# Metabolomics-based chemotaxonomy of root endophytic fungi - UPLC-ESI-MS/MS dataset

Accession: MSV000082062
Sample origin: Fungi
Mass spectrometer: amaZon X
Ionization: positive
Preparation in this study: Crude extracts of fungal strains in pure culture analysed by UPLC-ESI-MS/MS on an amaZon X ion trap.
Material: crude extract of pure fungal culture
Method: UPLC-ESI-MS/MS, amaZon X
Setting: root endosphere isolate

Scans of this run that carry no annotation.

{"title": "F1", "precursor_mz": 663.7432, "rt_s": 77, "peaks": [[607.3314,999],[551.1132,809],[552.1603,319],[551.3276,287],[495.1565,224],[616.9285,157],[595.1478,126],[497.0200,112],[607.8091,110],[482.0216,94],[609.2091,90],[251.8032,87],[496.0848,84],[334.0175,83]]}

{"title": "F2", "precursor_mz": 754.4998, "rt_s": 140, "peaks": [[718.0634,999],[682.0533,734],[719.0297,424],[683.0441,325],[700.0211,265],[717.0400,244],[420.8408,172],[736.0515,147],[297.9465,139],[385.7812,131],[666.9661,127],[298.9026,113],[314.9435,98],[720.0875,85]]}

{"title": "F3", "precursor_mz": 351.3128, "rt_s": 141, "peaks": [[314.9195,999],[315.9638,329],[332.9047,184]]}

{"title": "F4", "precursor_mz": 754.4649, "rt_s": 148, "peaks": [[718.0634,999],[682.0515,573],[683.0591,460],[699.9845,389],[716.9956,364],[719.1024,344],[422.8656,329],[736.0115,303],[701.5222,254],[667.0377,244],[736.9831,220],[716.2549,215],[659.1196,211],[658.2437,165]]}

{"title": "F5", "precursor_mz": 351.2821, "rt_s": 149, "peaks": [[315.8265,999],[314.9334,888],[302.9591,568],[312.8344,332],[332.9536,52]]}

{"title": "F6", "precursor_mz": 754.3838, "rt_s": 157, "peaks": [[743.5844,999],[699.0830,920],[734.8456,651],[717.0847,584],[684.0531,504],[737.2092,496],[715.2092,348],[712.3344,329],[498.7400,317],[448.8652,295],[496.9282,230],[707.7302,229],[684.8356,224],[474.8966,200]]}

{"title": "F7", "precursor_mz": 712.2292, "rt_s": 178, "peaks": [[384.8271,999],[560.9210,265],[559.9368,263],[558.9878,249],[385.7826,245],[502.9314,201],[579.7419,163],[534.9385,150],[546.6661,143],[545.9053,131],[382.7214,124],[504.0065,120],[575.5856,117],[695.1819,116]]}

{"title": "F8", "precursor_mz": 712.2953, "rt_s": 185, "peaks": [[658.8344,999],[681.6823,626],[431.9850,492],[695.8029,457],[647.9650,426],[695.0877,424],[677.1155,414],[647.7109,398],[497.8655,344],[574.8343,338],[694.8374,330],[606.9908,329],[490.9593,328],[441.6779,289]]}

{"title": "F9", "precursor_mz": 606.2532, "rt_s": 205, "peaks": [[517.8911,999],[561.8934,597],[518.8827,311],[562.9280,203],[489.8915,130],[520.0045,64],[533.9306,58],[563.9216,44]]}

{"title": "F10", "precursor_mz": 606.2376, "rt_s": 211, "peaks": [[561.9283,999],[586.9207,596],[530.9144,514],[589.0347,483],[313.9286,476],[495.1158,464],[578.8672,401],[517.9362,324],[533.1161,318],[588.0992,252],[436.9589,192],[319.6769,188],[544.1162,180],[587.6154,178]]}

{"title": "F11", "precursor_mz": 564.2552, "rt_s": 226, "peaks": [[547.0847,999],[500.9899,886],[545.7538,590],[529.0850,415],[464.9909,381],[354.6781,372],[548.3430,361],[536.0000,332],[322.1153,289],[226.1505,272],[422.8997,263],[522.2719,251],[526.8453,247],[505.8654,237]]}

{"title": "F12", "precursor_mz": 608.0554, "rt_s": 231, "peaks": [[592.2284,999],[591.2606,945],[590.9993,518],[590.0667,341],[204.0220,290],[591.9293,266],[544.0009,259],[563.8344,253],[284.8654,243],[362.7093,215],[386.9302,190],[345.8672,182],[556.7097,177],[559.8654,130]]}
